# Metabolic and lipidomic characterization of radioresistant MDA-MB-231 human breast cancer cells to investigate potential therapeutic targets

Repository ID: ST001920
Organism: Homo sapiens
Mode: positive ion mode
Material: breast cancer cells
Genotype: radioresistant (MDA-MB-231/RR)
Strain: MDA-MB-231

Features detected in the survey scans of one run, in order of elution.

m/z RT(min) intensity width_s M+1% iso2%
749.0 1.27 2.1e4 4 - -
817.0 1.27 4.1e4 10 - -
577.8 1.27 3.7e4 12 - -
985.4 1.27 3.5e4 2 - -
752.4 1.27 3.0e4 3 - -
816.0 1.27 3.0e4 11 - -
616.0 1.27 2.1e4 7 - -
1014.3 1.27 4.2e4 2 - -
895.4 1.27 3.3e4 13 - -
748.5 1.27 2.8e4 5 - -
834.5 1.27 2.8e4 29 - -
735.5 1.27 2.3e4 1 - -
687.4 1.27 2.1e4 3 58 -
580.4 1.27 2.0e4 2 - -
824.5 1.28 2.9e4 16 - -
607.1 1.28 2.7e4 3 - -
642.5 1.28 2.4e4 2 - -
774.1 1.28 2.3e4 5 - -
822.9 1.28 3.5e4 4 - -
799.7 1.28 3.4e4 6 - -
805.4 1.28 3.2e4 2 74 -
1038.3 1.28 2.7e4 1 76 -
598.6 1.28 2.6e4 3 - -
795.7 1.28 2.6e4 3 - -
718.3 1.28 2.3e4 2 - -
810.8 1.28 2.2e4 8 - -
579.3 1.28 2.8e4 2 - -
565.0 1.28 2.4e4 14 - -
831.0 1.28 2.2e4 7 - -
1037.8 1.28 2.1e4 4 - -
485.1 1.28 2.0e4 5 - -
896.4 1.28 2.5e4 2 - -
747.6 1.28 2.2e4 11 - -
783.4 1.28 2.2e4 8 - -
704.8 1.28 2.1e4 3 - -
595.9 1.28 3.5e4 9 - -
813.6 1.28 2.8e4 7 - -
639.4 1.28 2.1e4 10 - -
1071.5 1.28 2.1e4 1 - -
1041.3 1.28 2.0e4 7 - -
820.4 1.29 4.3e4 5 - -
758.5 1.29 4.1e4 11 - -
984.5 1.29 2.4e4 3 - -
703.3 1.29 2.3e4 3 - -
1056.0 1.29 2.0e4 3 - -
1168.4 1.29 3.1e4 6 - -
613.4 1.29 2.5e4 2 - -
810.4 1.29 2.4e4 5 - -
537.6 1.29 2.2e4 2 - -
533.1 1.29 2.2e4 4 - -
733.1 1.29 2.1e4 1 - -
790.4 1.29 2.8e4 4 - -
746.6 1.29 2.7e4 4 - -
614.9 1.29 2.7e4 6 - -
895.0 1.29 2.4e4 7 - -
640.2 1.29 2.3e4 3 - -
686.0 1.29 2.3e4 11 - -
780.6 1.29 2.2e4 9 - -
615.7 1.29 2.2e4 3 - -
564.3 1.29 3.3e4 10 - -
484.3 1.29 2.4e4 5 - -
776.5 1.29 2.3e4 10 - -
811.7 1.29 2.0e4 6 - -
944.1 1.29 2.0e4 6 - -
789.9 1.29 3.2e4 13 - -
768.4 1.29 2.5e4 5 - -
718.5 1.29 2.2e4 3 - -
591.5 1.29 2.2e4 7 - -
576.3 1.30 3.9e4 17 - -
774.8 1.30 2.9e4 16 - -
629.1 1.30 2.5e4 3 - -
785.2 1.30 3.5e4 6 - -
508.6 1.30 3.5e4 5 - -
704.5 1.30 2.4e4 6 - -
641.5 1.30 2.2e4 5 - -
986.4 1.30 2.9e4 7 50 -
1034.7 1.30 2.8e4 9 - -
684.3 1.30 2.6e4 2 - -
677.0 1.30 2.2e4 9 - -
759.5 1.30 4.4e4 8 - -
831.9 1.30 3.2e4 2 - -
627.1 1.30 3.2e4 8 - -
822.9 1.30 2.2e4 2 - -
782.9 1.30 2.2e4 1 - -
1034.4 1.30 2.0e4 1 - -
782.6 1.30 3.3e4 2 - -
640.5 1.30 2.8e4 8 - -
806.2 1.30 2.4e4 3 - -
705.6 1.30 2.4e4 5 - -
642.0 1.30 2.2e4 9 - -
766.4 1.30 2.1e4 4 - -
578.3 1.31 4.1e4 5 - -
895.7 1.31 3.5e4 16 - -
895.8 1.31 3.3e4 16 - -
775.4 1.31 2.6e4 7 - -
719.6 1.31 2.4e4 3 - -
616.8 1.31 2.4e4 10 - -
706.6 1.31 2.2e4 8 - -
563.8 1.31 2.1e4 1 - -
815.4 1.31 3.6e4 8 - -
799.1 1.31 2.8e4 5 - -
684.1 1.31 2.6e4 6 - -
730.5 1.31 2.4e4 3 - -
669.5 1.31 2.0e4 1 - -
800.0 1.31 4.1e4 1 - -
591.0 1.31 2.8e4 10 - -
703.5 1.31 2.6e4 5 - -
627.8 1.31 2.2e4 10 - -
797.5 1.31 2.8e4 5 - -
834.9 1.31 2.6e4 3 - -
792.3 1.31 2.6e4 7 - -
834.1 1.31 2.6e4 3 - -
774.6 1.31 2.5e4 2 - -
504.6 1.31 2.5e4 5 - -
676.6 1.31 2.5e4 2 - -
809.1 1.31 2.3e4 5 - -
628.0 1.31 2.2e4 8 - -
734.1 1.31 2.0e4 3 - -
1014.4 1.32 4.4e4 6 55 -
607.0 1.32 2.7e4 11 - -
707.6 1.32 2.1e4 4 - -
623.9 1.32 2.4e4 8 - -
693.5 1.32 2.3e4 1 - -
785.1 1.32 4.1e4 20 - -
626.9 1.32 3.6e4 11 - -
608.0 1.32 3.4e4 2 - -
944.0 1.32 2.8e4 3 - -
615.1 1.32 2.7e4 7 62 -
828.1 1.32 2.1e4 2 - -
532.2 1.32 3.8e4 5 - -
799.0 1.32 3.0e4 15 - -
784.0 1.32 2.2e4 2 - -
836.3 1.32 2.1e4 6 - -
585.2 1.33 3.2e4 9 - -
582.9 1.33 2.1e4 9 - -
762.2 1.33 3.7e4 9 - -
768.4 1.33 3.1e4 3 47 -
562.7 1.33 2.7e4 1 - -
791.3 1.33 2.5e4 4 - -
704.3 1.33 2.4e4 5 - -
733.1 1.33 2.4e4 2 - -
825.1 1.33 2.1e4 9 - -
584.7 1.33 2.1e4 3 - -
734.5 1.33 3.3e4 5 52 -
776.5 1.33 3.2e4 5 - -
718.4 1.33 2.9e4 7 - -
585.8 1.33 2.7e4 2 - -
985.5 1.33 2.5e4 3 - -
533.2 1.33 2.3e4 5 - -
821.1 1.33 3.9e4 9 - -
895.3 1.33 2.6e4 1 - -
480.6 1.33 2.6e4 3 - -
685.2 1.33 2.4e4 8 - -
797.2 1.33 2.3e4 2 - -
613.4 1.33 2.2e4 2 - -
1042.5 1.33 2.2e4 3 - -
806.6 1.33 2.1e4 3 - -
816.8 1.33 4.1e4 12 - -
758.6 1.33 4.0e4 1 - -
747.6 1.33 2.4e4 3 - -
576.2 1.34 2.9e4 3 - -
521.9 1.34 2.9e4 3 - -
590.5 1.34 2.9e4 8 - -
1037.9 1.34 2.4e4 11 - -
822.7 1.34 2.3e4 3 - -
757.8 1.34 2.2e4 4 - -
721.2 1.34 2.0e4 1 - -
577.9 1.34 2.8e4 2 - -
623.3 1.34 2.5e4 12 - -
831.1 1.34 2.3e4 10 - -
718.2 1.34 2.2e4 5 - -
1156.3 1.34 2.2e4 2 - -
778.4 1.34 2.1e4 2 - -
640.3 1.34 2.1e4 5 - -
850.4 1.34 2.0e4 1 72 -
609.2 1.34 3.2e4 1 - -
721.3 1.34 2.6e4 5 - -
598.9 1.34 2.1e4 7 - -
778.0 1.34 2.0e4 1 - -
1036.9 1.34 2.9e4 15 - -
607.1 1.34 2.9e4 16 - -
831.9 1.34 2.6e4 3 - -
798.1 1.34 2.5e4 16 - -
782.9 1.34 2.5e4 1 - -
747.4 1.34 2.4e4 15 - -
577.3 1.34 3.0e4 4 - -
984.9 1.34 2.6e4 6 - -
631.1 1.34 2.4e4 6 - -
791.2 1.34 2.2e4 1 - -
792.3 1.34 2.2e4 11 - -
750.4 1.34 2.0e4 5 - -
593.0 1.35 4.3e4 10 - -
824.9 1.35 3.3e4 3 - -
772.6 1.35 3.1e4 3 - -
613.7 1.35 2.3e4 2 - -
596.6 1.35 2.1e4 6 - -
685.9 1.35 2.0e4 14 - -
596.1 1.35 2.8e4 6 - -
613.1 1.35 2.6e4 1 - -
537.1 1.35 2.0e4 4 - -
785.6 1.35 3.8e4 6 - -
817.0 1.35 3.7e4 8 - -
746.5 1.35 3.6e4 7 - -
703.6 1.35 3.0e4 5 - -
733.6 1.35 2.8e4 2 - -
774.4 1.35 2.7e4 4 - -
1014.9 1.35 2.4e4 1 - -
794.5 1.35 2.3e4 4 - -
640.7 1.35 2.2e4 2 - -
778.4 1.35 2.0e4 3 - -
687.4 1.35 2.0e4 11 - -
532.2 1.35 3.6e4 6 - -
808.6 1.35 3.1e4 8 - -
895.2 1.35 2.3e4 1 - -
1037.2 1.35 2.2e4 3 87 -
797.2 1.35 2.1e4 4 - -
806.0 1.35 2.7e4 5 - -
824.2 1.35 2.4e4 4 - -
816.1 1.35 2.4e4 2 - -
748.4 1.36 2.6e4 2 - -
748.4 1.36 2.3e4 3 - -
795.8 1.36 2.3e4 7 - -
639.8 1.36 2.2e4 4 - -
1008.3 1.36 2.2e4 2 - -
1014.2 1.36 4.2e4 8 - -
576.8 1.36 3.8e4 6 - -
1008.8 1.36 3.4e4 2 - -
774.8 1.36 3.0e4 7 - -
820.8 1.36 3.0e4 6 - -
1033.7 1.36 2.3e4 14 - -
720.9 1.36 2.1e4 1 - -
825.9 1.36 2.1e4 6 - -
799.8 1.36 3.4e4 7 - -
480.7 1.36 2.4e4 3 - -
896.8 1.36 2.3e4 2 - -
744.4 1.36 2.0e4 5 - -
606.6 1.36 2.0e4 4 - -
624.8 1.36 3.5e4 6 - -
577.7 1.36 3.3e4 5 - -
734.7 1.36 2.7e4 3 - -
812.6 1.36 2.4e4 7 - -
795.3 1.36 2.4e4 5 - -
832.4 1.36 3.1e4 20 - -
592.0 1.36 2.9e4 5 - -
626.4 1.36 2.8e4 7 - -
563.5 1.36 2.8e4 1 - -
776.1 1.36 2.6e4 5 - -
632.1 1.36 2.3e4 1 - -
624.2 1.36 2.2e4 3 - -
565.3 1.36 2.2e4 2 - -
655.7 1.36 2.1e4 2 - -
759.7 1.37 4.2e4 3 - -
789.8 1.37 3.3e4 10 - -
606.3 1.37 2.7e4 3 - -
522.6 1.37 2.7e4 16 - -
590.7 1.37 2.5e4 4 - -
580.7 1.37 2.3e4 5 - -
676.0 1.37 2.2e4 8 - -
811.1 1.37 2.0e4 4 - -
577.5 1.37 3.0e4 3 - -
768.2 1.37 2.5e4 4 67 -
809.8 1.37 2.3e4 7 - -
599.1 1.37 2.2e4 6 - -
596.8 1.37 2.2e4 12 - -
820.8 1.37 3.9e4 7 - -
782.5 1.37 3.0e4 5 - -
834.7 1.37 2.4e4 6 - -
846.4 1.37 2.2e4 2 - -
758.6 1.37 4.3e4 3 - -
609.7 1.37 3.9e4 5 - -
987.3 1.37 3.1e4 4 - -
1036.4 1.37 3.1e4 21 - -
780.2 1.37 2.3e4 6 - -
677.0 1.37 2.1e4 4 - -
733.5 1.38 3.6e4 7 - -
823.0 1.38 2.9e4 10 - -
1035.4 1.38 2.7e4 11 - -
522.6 1.38 2.6e4 16 - -
840.6 1.38 2.1e4 1 - -
813.4 1.38 2.1e4 13 - -
814.8 1.38 3.8e4 9 - -
532.2 1.38 3.7e4 4 - -
1014.0 1.38 3.5e4 7 - -
1008.8 1.38 3.2e4 4 - -
748.5 1.38 2.9e4 4 45 -
704.5 1.38 2.4e4 2 - -
943.9 1.38 2.1e4 2 - -
790.3 1.38 3.4e4 4 - -
631.0 1.38 2.3e4 2 - -
796.7 1.38 2.2e4 3 - -
750.5 1.38 2.1e4 2 - -
794.2 1.38 2.1e4 5 - -
732.1 1.38 2.6e4 2 - -
614.9 1.38 2.6e4 10 - -
1007.3 1.38 2.2e4 3 - -
806.4 1.38 2.1e4 4 - -
1044.0 1.38 2.0e4 3 66 -
625.0 1.38 3.6e4 13 - -
832.9 1.38 3.5e4 3 - -
628.4 1.38 2.4e4 2 - -
721.6 1.38 2.1e4 1 - -
746.5 1.39 3.5e4 8 - -
585.1 1.39 3.4e4 9 - -
782.6 1.39 3.2e4 2 71 -
686.2 1.39 2.6e4 8 - -
766.3 1.39 2.4e4 3 - -
813.7 1.39 2.2e4 4 - -
812.1 1.39 2.1e4 4 - -
849.0 1.39 2.0e4 2 - -
789.5 1.39 4.1e4 7 - -
508.6 1.39 3.6e4 2 - -
733.2 1.39 3.1e4 2 - -
986.3 1.39 3.0e4 1 - -
808.6 1.39 2.6e4 0 - -
590.9 1.39 2.5e4 4 - -
622.6 1.39 2.3e4 7 - -
735.5 1.39 2.2e4 3 - -
806.6 1.39 2.0e4 2 - -
608.5 1.39 4.2e4 3 - -
703.5 1.39 2.8e4 3 - -
789.9 1.39 2.8e4 1 - -
744.5 1.39 2.5e4 5 - -
1168.5 1.39 2.2e4 1 - -
578.0 1.39 4.1e4 10 - -
761.9 1.39 4.0e4 1 - -
768.5 1.39 3.3e4 3 60 -
811.4 1.39 2.5e4 2 - -
1015.4 1.39 2.4e4 4 - -
630.6 1.39 2.1e4 4 - -
703.6 1.39 2.4e4 11 - -
799.3 1.39 2.4e4 2 - -
784.3 1.40 3.8e4 3 - -
811.6 1.40 2.6e4 5 - -
748.3 1.40 2.2e4 3 - -
706.4 1.40 2.2e4 6 - -
533.2 1.40 2.2e4 2 - -
823.9 1.40 2.1e4 8 - -
985.4 1.40 2.8e4 6 - -
831.9 1.40 2.6e4 6 - -
777.0 1.40 2.3e4 11 62 -
504.6 1.40 2.2e4 4 - -
791.6 1.40 2.1e4 1 - -
757.8 1.40 2.0e4 1 - -
563.9 1.40 2.4e4 3 - -
733.9 1.40 2.4e4 2 - -
734.6 1.40 4.0e4 2 - -
762.7 1.40 3.5e4 2 - -
704.6 1.40 2.7e4 6 - -
1040.4 1.40 2.3e4 5 - -
643.0 1.40 2.2e4 5 - -
730.5 1.40 2.1e4 11 - -
812.1 1.40 2.1e4 3 - -
614.2 1.40 2.1e4 2 - -
835.0 1.41 2.8e4 5 - -
826.2 1.41 2.7e4 4 62 -
623.0 1.41 2.4e4 10 - -
1058.9 1.41 2.2e4 1 - -
577.8 1.41 3.9e4 5 - -
575.8 1.41 2.3e4 15 - -
795.4 1.41 2.2e4 6 - -
794.6 1.41 2.1e4 5 - -
833.0 1.41 3.7e4 4 - -
782.7 1.41 3.0e4 4 - -
627.1 1.41 2.9e4 6 - -
628.3 1.41 2.3e4 2 - -
685.1 1.41 2.3e4 8 - -
639.9 1.41 2.3e4 3 - -
701.3 1.41 2.2e4 1 - -
564.4 1.41 2.7e4 1 - -
577.2 1.41 2.6e4 6 - -
1169.7 1.41 2.2e4 1 - -
790.1 1.41 3.1e4 7 - -
775.2 1.41 3.1e4 6 - -
522.8 1.41 2.2e4 5 - -
1041.2 1.41 2.2e4 2 - -
986.5 1.41 2.1e4 1 71 -
617.2 1.41 2.0e4 1 - -
508.7 1.42 2.8e4 4 - -
768.3 1.42 2.7e4 6 - -
747.7 1.42 2.2e4 2 - -
1042.6 1.42 2.2e4 2 - -
730.4 1.42 2.1e4 3 - -
719.6 1.42 2.1e4 6 - -
984.9 1.42 2.0e4 1 - -
797.5 1.42 2.3e4 9 - -
828.3 1.42 2.1e4 3 - -
731.3 1.42 2.1e4 2 - -
808.6 1.42 2.9e4 7 - -
607.0 1.42 2.6e4 14 - -
783.6 1.42 2.6e4 6 - -
825.1 1.42 2.5e4 21 - -
790.9 1.42 2.3e4 7 - -
812.6 1.42 2.1e4 7 - -
810.6 1.42 3.2e4 7 - -
749.3 1.42 2.3e4 3 - -
791.1 1.42 2.3e4 8 - -
831.3 1.42 2.2e4 3 - -
796.8 1.42 2.1e4 2 - -
579.1 1.42 4.1e4 1 - -
585.1 1.42 3.2e4 8 - -
